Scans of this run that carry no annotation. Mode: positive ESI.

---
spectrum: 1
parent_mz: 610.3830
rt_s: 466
x: [152.073, 134.061, 147.122, 610.378, 523.181, 223.173, 551.207, 553.343, 127.078, 203.143, 320.154, 379.133, 231.046, 119.083, 388.317, 427.009, 562.090, 470.348, 550.211]
intensity: [100, 36, 9, 8, 8, 6, 6, 6, 6, 5, 5, 5, 5, 5, 5, 5, 5, 4, 4]

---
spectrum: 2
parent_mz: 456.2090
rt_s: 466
x: [412.211, 438.223, 287.200, 420.212, 192.030, 413.209, 438.239, 421.220, 439.223, 439.238, 420.231, 142.055, 394.250, 282.167, 320.171, 394.224, 285.179, 312.211, 439.250, 76.010, 234.194, 223.135]
intensity: [100, 94, 65, 41, 39, 29, 26, 23, 22, 22, 18, 18, 15, 15, 13, 13, 10, 10, 10, 9, 8, 7]

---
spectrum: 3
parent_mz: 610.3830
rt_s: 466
x: [152.070, 152.078, 610.375, 134.065, 471.359, 106.073, 191.188, 221.150, 440.197, 529.835, 485.455, 530.296, 380.179, 134.057, 165.140, 521.096, 575.341, 293.107, 340.183, 441.339, 411.129, 280.136]
intensity: [100, 95, 64, 33, 31, 27, 23, 23, 18, 17, 17, 15, 13, 13, 12, 12, 12, 11, 11, 11, 11, 11]

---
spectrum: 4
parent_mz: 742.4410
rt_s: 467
x: [152.071, 134.061, 574.382, 487.351, 406.345, 724.451, 733.415, 399.181, 627.779, 707.461, 689.437, 89.063, 137.094, 679.345, 668.235]
intensity: [100, 71, 9, 8, 7, 6, 6, 6, 5, 5, 5, 5, 5, 5, 4]

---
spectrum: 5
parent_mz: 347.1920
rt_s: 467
x: [219.174, 219.185, 91.059, 203.145, 191.139, 119.090, 219.138, 189.098, 199.154, 331.196]
intensity: [100, 27, 7, 5, 5, 5, 5, 4, 4, 4]

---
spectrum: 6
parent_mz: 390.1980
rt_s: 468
x: [182.084, 344.226, 333.200, 156.074, 299.060, 152.071, 182.072, 164.068, 201.166, 283.111, 300.196, 138.055, 284.202, 373.201, 332.250, 373.224, 333.189, 271.183, 292.156, 250.100, 117.072, 181.080]
intensity: [100, 75, 66, 55, 51, 44, 39, 37, 35, 35, 33, 32, 28, 27, 26, 26, 24, 24, 23, 22, 21, 21]

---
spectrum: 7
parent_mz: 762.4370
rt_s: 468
x: [133.086, 313.174, 331.178, 259.154, 566.806, 313.163, 513.280, 671.360, 301.145, 459.279, 518.743, 519.098, 185.075, 723.092, 745.259, 744.884, 153.079, 463.254, 533.243, 258.107, 733.283, 183.101]
intensity: [100, 86, 61, 50, 48, 44, 40, 36, 36, 33, 29, 27, 24, 23, 23, 20, 18, 18, 18, 17, 17, 16]

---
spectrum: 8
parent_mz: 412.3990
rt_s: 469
x: [289.115, 324.327, 373.198, 290.117, 395.405, 325.337]
intensity: [100, 61, 12, 11, 11, 6]

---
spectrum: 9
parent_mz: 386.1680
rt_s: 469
x: [152.039, 178.058, 152.030, 178.046, 152.072, 196.065, 153.065, 173.134, 296.171, 107.088, 298.181, 185.143, 134.074, 170.086, 326.176, 305.084, 171.115, 163.148, 204.080, 283.134, 262.024, 124.041]
intensity: [100, 49, 47, 39, 38, 33, 30, 19, 17, 17, 17, 16, 16, 16, 15, 14, 14, 13, 13, 13, 13, 12]

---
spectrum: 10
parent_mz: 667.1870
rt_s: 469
x: [453.109, 627.335, 623.350, 658.833, 403.100, 638.821, 265.108, 521.404, 349.137, 556.240, 651.363, 607.319, 650.438, 265.131, 361.203, 621.355, 627.299, 628.227, 559.263, 296.136, 349.203, 446.330]
intensity: [100, 61, 57, 55, 54, 53, 42, 41, 40, 37, 36, 35, 35, 34, 32, 31, 31, 31, 29, 27, 27, 27]

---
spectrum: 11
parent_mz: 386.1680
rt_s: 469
x: [152.036, 178.051, 126.054, 152.071, 152.081, 243.137, 324.164, 322.180, 150.060, 105.069, 163.156, 178.060, 243.157, 173.134, 296.168, 189.127, 279.139, 138.057, 303.075, 191.120, 197.131, 135.126]
intensity: [100, 54, 35, 32, 28, 27, 26, 25, 21, 18, 18, 16, 13, 13, 12, 12, 12, 12, 11, 11, 11, 10]

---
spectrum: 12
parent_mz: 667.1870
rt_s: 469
x: [265.106, 453.101, 453.116, 622.399, 341.203, 207.066, 567.306, 361.217, 349.188, 305.088, 332.098, 354.215, 395.207, 417.884, 658.340, 530.657, 177.111, 427.288, 616.284, 266.117, 349.133, 372.194]
intensity: [100, 96, 92, 89, 74, 72, 62, 58, 57, 46, 45, 45, 45, 45, 43, 41, 39, 35, 35, 34, 32, 32]

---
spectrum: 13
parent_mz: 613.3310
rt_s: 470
x: [341.214, 295.130, 613.324, 342.212, 295.140, 573.261, 536.305, 498.701, 211.179, 296.138, 359.328, 121.054, 472.239, 452.299, 339.198, 533.372, 323.218, 351.172, 379.219, 159.118, 230.892, 577.865]
intensity: [100, 74, 69, 27, 18, 17, 15, 11, 10, 10, 10, 9, 9, 9, 9, 7, 7, 7, 7, 7, 7, 7]

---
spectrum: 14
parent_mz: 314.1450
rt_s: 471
x: [152.035, 138.057, 163.147, 152.069, 192.101, 286.187, 91.053, 227.107, 105.068, 126.054, 121.098, 161.131, 219.107, 107.087, 164.071, 133.101, 230.116, 81.070, 199.113, 197.095, 267.184, 239.141]
intensity: [100, 26, 22, 14, 13, 13, 11, 11, 10, 10, 10, 10, 9, 8, 8, 8, 8, 7, 7, 7, 7, 7]

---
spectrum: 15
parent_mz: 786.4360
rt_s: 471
x: [152.072, 134.061, 134.070, 786.445, 205.157, 503.333, 654.409, 153.076, 455.326, 635.390, 635.365, 388.208, 135.119]
intensity: [100, 25, 14, 12, 7, 6, 6, 6, 5, 5, 5, 4, 4]

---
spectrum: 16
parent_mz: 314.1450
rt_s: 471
x: [152.034, 107.086, 138.055, 163.149, 105.068, 227.108, 147.118, 126.055, 241.123, 126.062, 225.130, 204.105, 145.108, 211.113, 133.105, 152.070, 219.107, 229.121, 131.085, 149.137, 178.090, 153.037]
intensity: [100, 20, 16, 15, 13, 12, 11, 10, 9, 8, 8, 7, 7, 7, 6, 6, 5, 5, 5, 5, 5, 5]

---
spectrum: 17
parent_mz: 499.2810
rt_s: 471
x: [371.224, 245.138, 459.200, 371.210, 470.234, 361.226, 371.243, 490.756, 490.246, 199.091, 362.097, 242.920, 313.706, 481.311, 459.125, 277.141, 333.136, 247.193, 458.238, 490.739, 109.107, 204.982]
intensity: [100, 88, 64, 63, 61, 59, 59, 49, 47, 46, 45, 42, 41, 41, 39, 38, 36, 34, 34, 34, 33, 32]

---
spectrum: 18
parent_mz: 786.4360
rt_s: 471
x: [152.071, 134.059, 388.208, 134.068, 786.447, 336.162, 153.079, 654.410, 503.340, 134.073, 617.377, 389.215, 654.387, 485.336, 250.185, 454.238, 427.304, 636.398, 249.192, 485.316, 467.325, 223.169]
intensity: [100, 28, 23, 21, 21, 17, 16, 15, 14, 11, 10, 10, 9, 8, 8, 8, 8, 8, 7, 7, 6, 6]

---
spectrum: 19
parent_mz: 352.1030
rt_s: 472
x: [295.145, 179.079, 294.186, 245.090, 309.199, 187.121, 163.079, 242.917, 253.201, 264.204, 227.175, 271.078, 276.216, 235.127, 263.132, 345.161, 109.101, 173.130, 201.139, 295.131, 185.047, 207.066]
intensity: [100, 92, 92, 85, 78, 72, 68, 58, 57, 57, 52, 52, 50, 48, 47, 47, 43, 43, 43, 43, 42, 42]

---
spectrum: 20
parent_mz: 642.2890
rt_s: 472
x: [336.156, 337.165, 336.172, 561.272, 337.147, 351.188]
intensity: [100, 22, 19, 6, 5, 4]

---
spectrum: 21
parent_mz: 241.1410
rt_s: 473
x: [200.106, 186.091, 149.141, 95.091, 185.128, 171.080, 200.117, 164.095, 212.114, 184.117, 170.096, 226.073, 159.021, 135.119, 221.119, 95.081, 79.053, 88.080, 89.084, 209.125, 229.092, 157.064]
intensity: [100, 90, 57, 53, 47, 46, 44, 44, 35, 33, 33, 31, 31, 29, 26, 25, 24, 24, 24, 24, 20, 19]

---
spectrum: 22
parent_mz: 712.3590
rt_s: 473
x: [336.158, 399.203, 337.157, 712.362, 337.173]
intensity: [100, 13, 11, 5, 4]

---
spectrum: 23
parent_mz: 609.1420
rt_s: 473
x: [229.049, 413.121, 288.094, 237.084, 435.110, 265.116, 207.071, 542.615, 177.071, 560.757, 515.254, 244.089, 193.048, 489.263, 532.266, 573.237, 574.312, 127.019, 317.220, 261.086, 336.158, 403.144]
intensity: [100, 18, 16, 14, 13, 12, 11, 10, 8, 8, 8, 7, 7, 7, 6, 6, 6, 6, 6, 6, 6, 6]

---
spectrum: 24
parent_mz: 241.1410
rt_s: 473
x: [200.109, 186.090, 212.114, 88.077, 168.087, 191.184, 200.202, 109.111, 212.102, 112.960, 135.126, 143.081, 109.102, 128.060, 185.120, 102.091, 172.109, 201.067, 170.090, 96.968, 123.119, 113.025]
intensity: [100, 60, 35, 19, 17, 15, 14, 12, 12, 11, 11, 10, 10, 10, 10, 9, 9, 9, 8, 8, 8, 7]

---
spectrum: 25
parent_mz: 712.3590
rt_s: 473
x: [336.157, 337.163, 695.392, 634.239, 399.210, 165.065, 472.074, 694.360]
intensity: [100, 22, 8, 8, 6, 4, 4, 4]

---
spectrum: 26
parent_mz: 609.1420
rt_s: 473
x: [229.047, 435.104, 229.062, 230.052, 436.110, 544.620, 134.066, 355.081, 489.440, 355.101, 527.211, 545.249, 237.072, 89.061, 600.718, 393.289, 149.025, 161.097, 301.077, 396.199, 458.349, 110.961]
intensity: [100, 36, 25, 21, 14, 12, 12, 12, 11, 10, 10, 10, 8, 8, 8, 7, 7, 7, 7, 7, 7, 7]

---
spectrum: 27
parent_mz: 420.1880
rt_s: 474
x: [380.182, 111.016, 168.112, 225.092, 303.211, 310.219, 199.156, 269.190, 403.298, 95.084, 148.043, 293.142, 265.176, 165.090, 380.105, 402.263, 379.193, 317.221, 133.070, 135.064, 205.093, 293.187]
intensity: [100, 86, 71, 71, 71, 70, 67, 67, 65, 62, 58, 56, 53, 52, 52, 52, 47, 45, 44, 44, 41, 41]

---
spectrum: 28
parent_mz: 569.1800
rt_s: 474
x: [265.121, 453.116, 265.106, 207.074, 149.032, 457.335, 229.047, 528.321, 343.009, 529.835, 398.208, 511.158, 283.170, 311.173, 528.299, 323.142, 157.047, 246.045, 291.186, 204.028, 305.102, 510.220]
intensity: [100, 96, 96, 63, 57, 54, 53, 48, 35, 34, 34, 32, 31, 30, 30, 28, 27, 26, 26, 23, 21, 21]

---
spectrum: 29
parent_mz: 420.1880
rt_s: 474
x: [402.209, 107.089, 259.103, 297.199, 325.135, 352.199, 402.193, 93.080, 364.196, 379.249, 151.120, 293.183, 91.055, 155.092, 233.111, 380.183, 121.109, 180.112, 100.116, 281.191, 175.116, 267.175]
intensity: [100, 70, 58, 57, 50, 50, 50, 44, 44, 43, 42, 40, 39, 39, 39, 39, 38, 36, 35, 35, 32, 32]

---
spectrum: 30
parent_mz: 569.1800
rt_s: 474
x: [265.112, 323.155, 122.066, 454.147, 266.109, 189.050, 552.382, 207.063, 281.162, 291.108, 481.147, 523.065, 116.058, 453.112, 511.148, 349.177, 434.193, 134.058, 234.160, 297.133, 143.074, 390.149]
intensity: [100, 54, 20, 15, 15, 15, 14, 13, 13, 12, 12, 12, 12, 12, 12, 11, 11, 10, 10, 10, 10, 10]

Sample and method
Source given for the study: cover crops
Preparation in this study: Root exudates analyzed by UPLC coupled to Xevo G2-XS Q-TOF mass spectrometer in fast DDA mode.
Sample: material: root exudate
Dataset: CoverCrop RootExudates LCMS/MS DDA
Tags: cover crops
Repository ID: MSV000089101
